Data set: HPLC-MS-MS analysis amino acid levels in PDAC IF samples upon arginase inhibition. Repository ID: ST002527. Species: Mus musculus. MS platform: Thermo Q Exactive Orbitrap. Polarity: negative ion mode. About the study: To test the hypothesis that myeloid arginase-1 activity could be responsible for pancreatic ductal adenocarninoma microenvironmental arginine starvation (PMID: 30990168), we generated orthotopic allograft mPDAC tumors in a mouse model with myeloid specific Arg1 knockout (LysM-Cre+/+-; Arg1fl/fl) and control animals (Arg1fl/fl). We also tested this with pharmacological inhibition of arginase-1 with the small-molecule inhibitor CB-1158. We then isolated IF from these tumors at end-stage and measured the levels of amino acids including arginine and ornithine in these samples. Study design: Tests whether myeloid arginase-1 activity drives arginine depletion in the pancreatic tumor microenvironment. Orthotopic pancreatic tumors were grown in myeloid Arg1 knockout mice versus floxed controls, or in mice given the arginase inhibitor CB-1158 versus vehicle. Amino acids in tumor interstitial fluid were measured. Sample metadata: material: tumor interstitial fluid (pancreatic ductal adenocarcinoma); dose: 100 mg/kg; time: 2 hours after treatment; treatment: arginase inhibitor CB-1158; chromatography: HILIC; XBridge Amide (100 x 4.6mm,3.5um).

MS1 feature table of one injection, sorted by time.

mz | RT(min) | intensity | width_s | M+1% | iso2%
158.9392 | 0.67 | 6.9e5 | 194 | - | -
236.9529 | 0.67 | 1.2e5 | 169 | - | -
156.9980 | 0.67 | 6.5e4 | 8 | - | -
195.9059 | 0.67 | 5.5e4 | 175 | - | -
156.9448 | 0.67 | 3.8e4 | 191 | - | -
194.9060 | 0.69 | 3.6e5 | 173 | - | -
272.8832 | 0.69 | 5.7e4 | 163 | - | -
134.8896 | 0.69 | 2.6e4 | 95 | - | -
134.8896 | 0.69 | 2.3e4 | 21 | - | -
118.9270 | 0.77 | 2.6e4 | 185 | - | -
156.9844 | 0.79 | 4.1e4 | 28 | - | -
140.9719 | 0.82 | 2.5e4 | 37 | - | -
156.9977 | 0.85 | 7.1e4 | 15 | - | -
99.0087 | 0.85 | 2.6e4 | 47 | - | -
61.9883 | 0.87 | 9.1e5 | 25 | - | -
268.7790 | 0.95 | 1.8e4 | 169 | - | -
172.8303 | 0.97 | 2.7e4 | 176 | - | -
114.9206 | 0.97 | 2.1e4 | 8 | - | -
141.0116 | 1.00 | 6.9e4 | 34 | - | -
169.8777 | 1.00 | 6.7e4 | 52 | - | -
141.0118 | 1.00 | 6.0e4 | 25 | - | -
127.9965 | 1.00 | 2.3e4 | 20 | - | -
141.0797 | 1.02 | 1.8e4 | 11 | - | -
114.9205 | 1.10 | 2.4e4 | 34 | - | -
105.0193 | 1.15 | 6.0e4 | 54 | - | -
156.9843 | 1.18 | 4.7e4 | 155 | - | -
130.0919 | 1.25 | 1.7e4 | 51 | - | -
73.0296 | 1.28 | 4.7e5 | 11 | - | -
83.0254 | 1.28 | 3.7e5 | 6 | 4 | -
156.9978 | 1.28 | 8.0e4 | 71 | - | -
119.0394 | 1.28 | 2.7e4 | 84 | - | -
192.9115 | 1.28 | 2.1e4 | 122 | - | -
105.0193 | 1.30 | 5.6e4 | 14 | - | -
174.9342 | 1.30 | 2.0e4 | 43 | - | -
119.0728 | 1.30 | 1.8e4 | 94 | - | -
330.9562 | 1.36 | 2.0e4 | 155 | - | -
134.8905 | 1.36 | 1.9e4 | 21 | - | -
73.0296 | 1.38 | 4.9e5 | 26 | - | -
287.9116 | 1.38 | 3.5e4 | 164 | - | -
160.9077 | 1.38 | 2.5e4 | 17 | - | -
99.0087 | 1.38 | 2.4e4 | 31 | - | -
114.9208 | 1.41 | 2.4e4 | 40 | - | -
139.8972 | 1.43 | 1.8e4 | 74 | - | -
156.9855 | 1.46 | 4.4e4 | 31 | - | -
141.0116 | 1.48 | 7.8e4 | 23 | - | -
141.0117 | 1.48 | 7.2e4 | 32 | - | -
140.9566 | 1.48 | 1.9e4 | 15 | - | -
105.0193 | 1.51 | 5.1e4 | 8 | - | -
141.0625 | 1.51 | 2.7e4 | 32 | - | -
89.0374 | 1.51 | 2.0e4 | 43 | - | -
150.8897 | 1.53 | 2.2e4 | 60 | - | -
83.0254 | 1.56 | 3.9e5 | 11 | - | -
140.9728 | 1.59 | 2.0e4 | 23 | - | -
288.9090 | 1.69 | 1.0e5 | 164 | - | -
209.9343 | 1.69 | 9.4e4 | 170 | - | -
226.9965 | 1.69 | 6.6e4 | 181 | - | -
364.8898 | 1.69 | 3.0e4 | 146 | - | -
119.0308 | 1.69 | 2.6e4 | 44 | - | -
140.9978 | 1.69 | 1.9e4 | 55 | - | -
130.0591 | 1.71 | 1.8e4 | 153 | - | -
61.9883 | 1.74 | 8.3e5 | 11 | - | -
169.8776 | 1.74 | 6.7e4 | 11 | - | -
212.9285 | 1.74 | 3.0e4 | 172 | - | -
105.0193 | 1.77 | 5.5e4 | 15 | - | -
61.0203 | 1.79 | 4.2e4 | 17 | - | -
73.0296 | 1.82 | 4.7e5 | 12 | - | -
119.0311 | 1.82 | 2.6e4 | 35 | - | -
105.0193 | 1.87 | 5.5e4 | 25 | - | -
99.0087 | 1.87 | 2.5e4 | 52 | - | -
61.9883 | 1.89 | 8.9e5 | 21 | - | -
60.0198 | 1.89 | 2.9e4 | 15 | - | -
114.9208 | 1.92 | 2.1e4 | 12 | - | -
141.0799 | 2.00 | 2.0e4 | 24 | - | -
248.9734 | 2.05 | 1.3e5 | 107 | - | -
328.9593 | 2.05 | 4.5e4 | 147 | - | -
60.0198 | 2.05 | 3.7e4 | 26 | - | -
121.0313 | 2.05 | 3.3e4 | 81 | - | -
73.0296 | 2.07 | 4.6e5 | 11 | - | -
169.8777 | 2.07 | 7.3e4 | 58 | - | -
319.0082 | 2.10 | 2.7e4 | 61 | - | -
286.9121 | 2.12 | 2.4e5 | 164 | - | -
250.9817 | 2.12 | 2.2e5 | 159 | - | -
232.9249 | 2.12 | 8.6e4 | 162 | - | -
141.0115 | 2.12 | 7.8e4 | 58 | - | -
61.0203 | 2.12 | 5.0e4 | 11 | - | -
196.9944 | 2.12 | 3.9e4 | 163 | - | -
119.0306 | 2.12 | 3.1e4 | 21 | - | -
396.9843 | 2.12 | 2.2e4 | 37 | - | -
346.8793 | 2.12 | 1.9e4 | 164 | - | -
252.9787 | 2.15 | 8.1e4 | 161 | - | -
154.9476 | 2.15 | 1.9e4 | 84 | - | -
208.9860 | 2.20 | 2.3e4 | 176 | - | -
268.9014 | 2.25 | 3.8e4 | 161 | - | -
119.0309 | 2.28 | 2.1e4 | 32 | - | -
61.9883 | 2.30 | 8.4e5 | 12 | - | -
156.9857 | 2.30 | 4.2e4 | 45 | - | -
141.0362 | 2.30 | 2.4e4 | 72 | - | -
140.9979 | 2.30 | 2.1e4 | 17 | - | -
119.0395 | 2.33 | 2.7e4 | 63 | - | -
105.0193 | 2.35 | 6.2e4 | 25 | - | -
114.9204 | 2.40 | 1.8e4 | 12 | - | -
251.9809 | 2.46 | 2.1e4 | 166 | - | -
73.0296 | 2.48 | 4.7e5 | 12 | - | -
83.0254 | 2.48 | 3.7e5 | 15 | - | -
336.9714 | 2.56 | 2.9e4 | 162 | - | -
119.0305 | 2.56 | 2.4e4 | 32 | - | -
391.9781 | 2.58 | 3.3e4 | 40 | - | -
168.8579 | 2.58 | 1.9e4 | 103 | - | -
60.0198 | 2.64 | 3.8e4 | 31 | - | -
398.0322 | 2.64 | 2.6e4 | 187 | - | -
61.9883 | 2.66 | 8.4e5 | 22 | - | -
73.0296 | 2.66 | 5.0e5 | 12 | - | -
305.0822 | 2.66 | 3.9e4 | 11 | - | -
65.0162 | 2.66 | 2.7e4 | 37 | - | -
140.9726 | 2.66 | 2.1e4 | 12 | - | -
134.9000 | 2.66 | 2.1e4 | 37 | - | -
130.0924 | 2.69 | 1.8e4 | 31 | - | -
96.9697 | 2.76 | 6.6e4 | 182 | - | -
140.9563 | 2.76 | 2.4e4 | 23 | - | -
141.0122 | 2.79 | 7.8e4 | 69 | - | -
141.0119 | 2.79 | 6.6e4 | 35 | - | -
164.8399 | 2.79 | 6.6e4 | 83 | - | -
166.8363 | 2.79 | 2.4e4 | 23 | - | -
134.8890 | 2.79 | 2.2e4 | 43 | - | -
141.0657 | 2.79 | 1.8e4 | 20 | - | -
126.0198 | 2.79 | 1.8e4 | 51 | - | -
210.9317 | 2.81 | 3.8e5 | 172 | - | -
124.0017 | 2.81 | 8.8e4 | 114 | - | -
169.8777 | 2.81 | 6.8e4 | 23 | - | -
61.0202 | 2.81 | 4.9e4 | 12 | - | -
140.9715 | 2.81 | 3.1e4 | 55 | - | -
127.9966 | 2.81 | 2.0e4 | 35 | - | -
73.0296 | 2.84 | 4.9e5 | 14 | - | -
69.0095 | 2.84 | 3.0e5 | 258 | - | -
211.9313 | 2.84 | 3.4e4 | 170 | - | -
114.9206 | 2.84 | 1.9e4 | 31 | - | -
175.0014 | 2.86 | 1.3e5 | 175 | - | -
85.0047 | 2.86 | 1.1e5 | 73 | - | -
213.0559 | 2.86 | 3.8e4 | 11 | - | -
156.9978 | 2.89 | 7.4e4 | 60 | - | -
130.0924 | 2.89 | 1.8e4 | 15 | - | -
173.0044 | 2.97 | 3.6e5 | 175 | - | -
174.0038 | 2.97 | 1.9e4 | 117 | - | -
241.0306 | 2.99 | 1.5e5 | 45 | - | -
141.0126 | 2.99 | 5.9e4 | 17 | - | -
243.0276 | 2.99 | 5.1e4 | 89 | - | -
277.0072 | 2.99 | 4.2e4 | 23 | - | -
279.0045 | 2.99 | 2.9e4 | 20 | - | -
498.9307 | 3.02 | 6.6e4 | 11 | - | -
144.9649 | 3.04 | 1.2e5 | 11 | - | -
232.1708 | 3.04 | 7.2e4 | 17 | - | -
489.2779 | 3.07 | 6.6e5 | 14 | 28 | 5
135.9452 | 3.07 | 2.9e4 | 187 | - | -
398.9373 | 3.07 | 2.7e4 | 8 | - | -
339.3274 | 3.07 | 2.4e4 | 11 | - | -
298.9433 | 3.10 | 2.4e5 | 11 | - | -
459.2943 | 3.10 | 1.8e5 | 11 | 28 | -
461.2104 | 3.10 | 7.5e4 | 12 | - | -
279.1240 | 3.10 | 3.8e4 | 8 | - | -
465.3396 | 3.10 | 3.6e4 | 8 | - | -
337.3116 | 3.10 | 3.1e4 | 14 | - | -
423.2942 | 3.12 | 6.1e4 | 12 | - | -
451.3260 | 3.12 | 2.8e4 | 8 | - | -
316.0179 | 3.15 | 4.2e5 | 9 | 10 | 17
473.2834 | 3.15 | 3.9e5 | 18 | 29 | -
265.1083 | 3.15 | 2.6e5 | 11 | 13 | -
239.0665 | 3.15 | 2.1e5 | 9 | - | -
361.2024 | 3.15 | 1.3e5 | 11 | 20 | -
347.1870 | 3.15 | 1.2e5 | 11 | - | -
167.0715 | 3.15 | 1.1e5 | 12 | - | -
159.9393 | 3.15 | 1.0e5 | 192 | - | -
349.2422 | 3.15 | 8.6e4 | 11 | - | -
409.2790 | 3.15 | 7.9e4 | 12 | - | -
138.9876 | 3.15 | 5.4e4 | 31 | - | -
382.2505 | 3.15 | 4.6e4 | 12 | - | -
479.3207 | 3.15 | 4.6e4 | 8 | - | -
437.3103 | 3.15 | 4.3e4 | 9 | - | -
421.2785 | 3.15 | 4.3e4 | 12 | - | -
341.1799 | 3.15 | 3.8e4 | 6 | - | -
220.1470 | 3.15 | 2.8e4 | 6 | - | -
449.3097 | 3.15 | 2.4e4 | 6 | - | -
223.0285 | 3.17 | 7.9e5 | 15 | - | -
421.2271 | 3.17 | 7.4e5 | 10 | 22 | -
265.0751 | 3.17 | 7.3e5 | 19 | - | -
179.0383 | 3.17 | 5.5e5 | 36 | 5 | -
321.2109 | 3.17 | 5.3e5 | 20 | 18 | -
240.0588 | 3.17 | 5.3e5 | 13 | 9 | 7
351.2214 | 3.17 | 5.0e5 | 16 | - | -
166.0406 | 3.17 | 3.0e5 | 16 | 9 | -
315.0754 | 3.17 | 2.9e5 | 20 | 15 | -
225.0621 | 3.17 | 2.6e5 | 13 | - | -
149.0097 | 3.17 | 2.3e5 | 12 | - | -
91.0222 | 3.17 | 2.3e5 | 12 | - | -
367.2321 | 3.17 | 1.9e5 | 15 | 30 | -
473.4006 | 3.17 | 1.5e5 | 7 | 31 | -
297.0474 | 3.17 | 1.4e5 | 13 | - | -
365.2370 | 3.17 | 7.9e4 | 12 | - | -
225.0253 | 3.17 | 7.5e4 | 10 | - | -
156.9977 | 3.17 | 7.1e4 | 16 | - | -
267.0907 | 3.17 | 6.0e4 | 15 | - | -
215.0150 | 3.17 | 5.6e4 | 17 | - | -
487.3798 | 3.17 | 5.4e4 | 9 | - | -
301.0520 | 3.17 | 5.3e4 | 20 | - | -
407.2633 | 3.17 | 4.1e4 | 12 | - | -
156.9849 | 3.17 | 3.6e4 | 15 | - | -
187.0977 | 3.17 | 3.5e4 | 52 | - | -
462.9636 | 3.17 | 2.9e4 | 8 | - | -
433.2786 | 3.17 | 2.2e4 | 6 | - | -
226.0616 | 3.17 | 2.2e4 | 6 | - | -
173.9263 | 3.17 | 2.0e4 | 6 | - | -
337.2062 | 3.20 | 7.3e5 | 19 | - | -
314.0783 | 3.20 | 4.3e5 | 19 | - | -
241.0567 | 3.20 | 3.9e5 | 16 | - | -
489.3954 | 3.20 | 1.9e5 | 10 | 32 | -
160.9355 | 3.20 | 1.4e5 | 22 | - | -
224.0277 | 3.20 | 9.3e4 | 13 | - | -
259.8163 | 3.20 | 6.1e4 | 7 | - | -
266.8886 | 3.20 | 4.5e4 | 7 | - | -
213.8800 | 3.20 | 3.6e4 | 11 | - | -
255.8224 | 3.22 | 2.1e5 | 9 | - | -
132.9003 | 3.22 | 2.0e5 | 85 | - | -
257.8192 | 3.22 | 1.8e5 | 9 | - | -
153.8687 | 3.22 | 1.4e5 | 20 | - | -
261.1862 | 3.22 | 9.8e4 | 12 | - | -
155.8658 | 3.22 | 9.7e4 | 18 | - | -
162.8426 | 3.22 | 8.8e4 | 12 | - | -
187.0057 | 3.22 | 6.6e4 | 10 | - | -
295.1852 | 3.22 | 4.3e4 | 7 | - | -
180.8404 | 3.22 | 3.9e4 | 7 | - | -
365.2165 | 3.22 | 2.7e4 | 6 | - | -
303.0492 | 3.22 | 2.5e4 | 14 | - | -
98.9490 | 3.25 | 8.6e5 | 10 | - | -
135.8949 | 3.25 | 4.6e5 | 67 | - | -
100.9461 | 3.25 | 2.6e5 | 9 | - | -
148.9527 | 3.25 | 2.4e5 | 10 | - | -
137.8920 | 3.25 | 1.6e5 | 81 | - | -
164.8399 | 3.25 | 9.1e4 | 12 | - | -
222.0771 | 3.25 | 5.5e4 | 6 | - | -
333.2109 | 3.25 | 4.5e4 | 10 | - | -
264.8909 | 3.25 | 3.9e4 | 9 | - | -
162.8392 | 3.25 | 3.3e4 | 14 | - | -
197.8080 | 3.27 | 3.5e5 | 17 | - | -
199.8053 | 3.27 | 1.4e5 | 10 | - | -
423.1627 | 3.27 | 1.3e5 | 4 | - | -
259.0997 | 3.27 | 1.3e5 | 9 | - | -
234.9759 | 3.27 | 1.1e5 | 35 | - | -
242.1762 | 3.29 | 5.7e5 | 7 | - | -
443.2469 | 3.29 | 3.4e5 | 9 | - | -
195.8111 | 3.29 | 2.4e5 | 11 | - | -
223.0200 | 3.29 | 9.9e4 | 4 | - | -
417.2118 | 3.32 | 5.7e5 | 15 | - | -
233.1547 | 3.32 | 4.5e5 | 20 | - | -
381.2319 | 3.32 | 4.3e5 | 17 | - | -
425.2597 | 3.32 | 2.3e5 | 10 | - | -
165.8375 | 3.32 | 2.2e5 | 18 | - | -
245.0837 | 3.32 | 1.8e5 | 7 | - | -
294.1828 | 3.34 | 5.7e5 | 19 | - | -
457.2267 | 3.34 | 4.0e5 | 24 | - | -
79.9550 | 3.34 | 3.8e5 | 7 | - | -
441.2519 | 3.34 | 3.5e5 | 11 | - | -
353.2162 | 3.34 | 2.9e5 | 16 | - | -
114.9341 | 3.34 | 1.9e5 | 18 | - | -
335.0602 | 3.34 | 1.9e5 | 10 | - | -
60.0157 | 3.36 | 7.5e5 | 14 | - | -
417.0014 | 3.36 | 7.3e5 | 11 | - | -
323.1687 | 3.36 | 6.8e5 | 10 | - | -
104.5834 | 3.36 | 6.7e5 | 13 | - | -
157.1236 | 3.36 | 5.0e5 | 25 | - | -
418.0937 | 3.36 | 4.1e5 | 15 | - | -
315.1372 | 3.36 | 4.1e5 | 13 | - | -
104.4578 | 3.36 | 4.0e5 | 10 | - | -
323.1902 | 3.36 | 3.8e5 | 17 | - | -
428.3383 | 3.36 | 3.8e5 | 21 | - | -
249.1498 | 3.36 | 3.8e5 | 10 | - | -
183.0112 | 3.36 | 3.4e5 | 15 | - | -
418.6433 | 3.36 | 3.2e5 | 17 | - | -
403.1948 | 3.36 | 2.8e5 | 7 | - | -
237.1168 | 3.36 | 2.6e5 | 10 | - | -
172.9580 | 3.36 | 2.5e5 | 13 | - | -
396.3495 | 3.36 | 2.2e5 | 6 | - | -
61.0166 | 3.36 | 2.1e5 | 18 | - | -
295.1753 | 3.36 | 2.0e5 | 22 | - | -
413.2927 | 3.39 | 9.3e5 | 15 | - | -
393.2998 | 3.39 | 9.1e5 | 11 | - | -
397.2270 | 3.39 | 8.2e5 | 11 | - | -
390.2401 | 3.39 | 5.6e5 | 8 | - | -
309.1535 | 3.39 | 4.8e5 | 10 | - | -
447.3340 | 3.39 | 4.6e5 | 10 | - | -
203.0022 | 3.39 | 4.4e5 | 14 | - | -
117.9288 | 3.39 | 4.3e5 | 14 | - | -
418.2171 | 3.39 | 4.0e5 | 21 | - | -
393.3127 | 3.39 | 3.9e5 | 18 | - | -
98.3214 | 3.39 | 3.7e5 | 19 | - | -
199.0074 | 3.39 | 3.7e5 | 13 | - | -
420.2977 | 3.39 | 3.2e5 | 10 | - | -
337.1845 | 3.39 | 3.2e5 | 11 | - | -
72.8018 | 3.39 | 2.6e5 | 11 | - | -
411.2445 | 3.39 | 2.5e5 | 10 | - | -
168.9895 | 3.39 | 2.4e5 | 14 | - | -
333.2481 | 3.39 | 2.1e5 | 10 | - | -
367.2159 | 3.39 | 2.1e5 | 16 | - | -
223.1013 | 3.39 | 2.1e5 | 7 | - | -
339.9789 | 3.39 | 1.9e5 | 14 | - | -
101.2600 | 3.39 | 1.8e5 | 13 | - | -
76.3058 | 3.39 | 1.8e5 | 7 | - | -
263.1291 | 3.39 | 1.6e5 | 13 | - | -
77.7941 | 3.39 | 1.4e5 | 8 | - | -
60.0199 | 3.39 | 1.3e5 | 8 | - | -
79.9554 | 3.41 | 8.6e5 | 14 | - | -
367.3602 | 3.41 | 7.8e5 | 8 | - | -
389.3181 | 3.41 | 6.9e5 | 12 | - | -
404.2999 | 3.41 | 6.2e5 | 11 | - | -
283.1376 | 3.41 | 4.7e5 | 8 | - | -
361.1888 | 3.41 | 3.2e5 | 15 | - | -
335.1905 | 3.41 | 2.7e5 | 11 | - | -
239.0777 | 3.41 | 1.2e5 | 13 | - | -
418.2880 | 3.43 | 7.3e5 | 11 | - | -
209.0855 | 3.43 | 7.3e5 | 11 | - | -
321.2274 | 3.43 | 7.1e5 | 14 | - | -
413.1978 | 3.43 | 6.6e5 | 15 | - | -
339.3270 | 3.43 | 6.2e5 | 10 | - | -
261.1347 | 3.43 | 6.1e5 | 14 | - | -
363.3278 | 3.43 | 5.9e5 | 10 | - | -
275.1687 | 3.43 | 5.0e5 | 12 | - | -
307.1589 | 3.43 | 4.0e5 | 8 | - | -
60.0178 | 3.43 | 3.8e5 | 11 | - | -
393.0682 | 3.43 | 2.2e5 | 19 | - | -
84.1462 | 3.43 | 1.7e5 | 8 | - | -
301.1659 | 3.43 | 1.7e5 | 10 | - | -
109.0294 | 3.43 | 1.7e5 | 12 | - | -
172.0983 | 3.43 | 1.5e5 | 21 | - | -
375.2752 | 3.46 | 8.6e5 | 14 | - | -
456.2036 | 3.46 | 8.0e5 | 12 | - | -
294.1994 | 3.46 | 7.9e5 | 11 | - | -
291.2141 | 3.46 | 6.2e5 | 10 | - | -
391.2640 | 3.46 | 6.1e5 | 18 | 30 | -
357.2813 | 3.46 | 5.5e5 | 7 | - | -
281.1429 | 3.46 | 5.3e5 | 8 | - | -
461.3485 | 3.46 | 5.0e5 | 10 | - | -
195.0699 | 3.46 | 4.7e5 | 14 | - | -
289.1843 | 3.46 | 4.6e5 | 14 | - | -
303.2006 | 3.46 | 4.6e5 | 12 | - | -
355.2654 | 3.46 | 4.6e5 | 8 | - | -
337.3122 | 3.46 | 3.5e5 | 5 | - | -
379.2625 | 3.46 | 3.4e5 | 17 | - | -
187.0072 | 3.46 | 3.3e5 | 10 | - | -
293.1431 | 3.46 | 3.2e5 | 13 | - | -
69.2977 | 3.46 | 3.2e5 | 11 | - | -
263.1686 | 3.46 | 3.2e5 | 8 | - | -
279.1273 | 3.46 | 3.1e5 | 11 | - | -
295.1378 | 3.46 | 2.9e5 | 8 | - | -
97.3246 | 3.46 | 2.9e5 | 12 | - | -
297.2804 | 3.46 | 2.7e5 | 11 | - | -
335.1440 | 3.46 | 2.5e5 | 15 | - | -
248.9739 | 3.46 | 1.4e5 | 20 | - | -
211.1342 | 3.48 | 9.4e5 | 15 | - | -
335.2959 | 3.48 | 3.1e5 | 7 | - | -
351.1182 | 3.48 | 2.8e5 | 11 | - | -
106.9798 | 3.48 | 1.4e5 | 8 | - | -
123.9022 | 3.48 | 1.2e5 | 8 | - | -
361.2608 | 3.50 | 6.4e5 | 12 | - | -
437.3044 | 3.50 | 4.3e5 | 11 | - | -
403.2717 | 3.50 | 3.9e5 | 11 | - | -
194.0825 | 3.50 | 1.8e5 | 10 | - | -
447.1363 | 3.50 | 1.7e5 | 11 | - | -
251.0964 | 3.50 | 1.6e5 | 15 | - | -
151.0614 | 3.50 | 1.3e5 | 30 | - | -
117.0749 | 3.50 | 1.2e5 | 20 | - | -
491.3601 | 3.53 | 8.6e5 | 12 | 37 | -
217.0527 | 3.53 | 4.7e5 | 10 | - | -
386.2367 | 3.53 | 3.4e5 | 6 | - | -
295.2647 | 3.53 | 3.2e5 | 14 | - | -
70.3138 | 3.53 | 2.4e5 | 11 | - | -
206.1632 | 3.53 | 2.3e5 | 21 | - | -
388.2522 | 3.53 | 2.3e5 | 6 | - | -
70.8178 | 3.53 | 1.9e5 | 12 | - | -
75.8101 | 3.53 | 1.7e5 | 12 | - | -
375.1622 | 3.53 | 1.6e5 | 11 | - | -
379.2265 | 3.55 | 7.0e5 | 14 | 28 | -
343.2856 | 3.55 | 6.8e5 | 14 | 23 | -
381.2421 | 3.55 | 5.4e5 | 15 | - | -
341.2698 | 3.55 | 4.8e5 | 14 | - | -
339.2548 | 3.55 | 4.0e5 | 10 | - | -
165.0194 | 3.55 | 3.9e5 | 22 | - | -
439.2845 | 3.55 | 3.8e5 | 7 | - | -
363.2100 | 3.55 | 3.4e5 | 11 | - | -
463.3280 | 3.55 | 3.4e5 | 11 | - | -
324.2550 | 3.55 | 2.6e5 | 10 | - | -
252.0100 | 3.55 | 2.6e5 | 8 | - | -
315.0648 | 3.55 | 2.3e5 | 13 | - | -
317.2253 | 3.55 | 2.0e5 | 10 | - | -
327.2536 | 3.55 | 1.6e5 | 11 | - | -
239.1290 | 3.57 | 6.0e5 | 14 | - | -
291.0799 | 3.57 | 5.9e5 | 10 | - | -
339.2100 | 3.57 | 5.5e5 | 11 | - | -
363.2519 | 3.57 | 4.7e5 | 14 | - | -
361.0016 | 3.57 | 4.6e5 | 8 | - | -
465.1687 | 3.57 | 4.4e5 | 12 | - | -
375.2215 | 3.57 | 4.3e5 | 11 | - | -
377.2376 | 3.57 | 3.8e5 | 12 | - | -
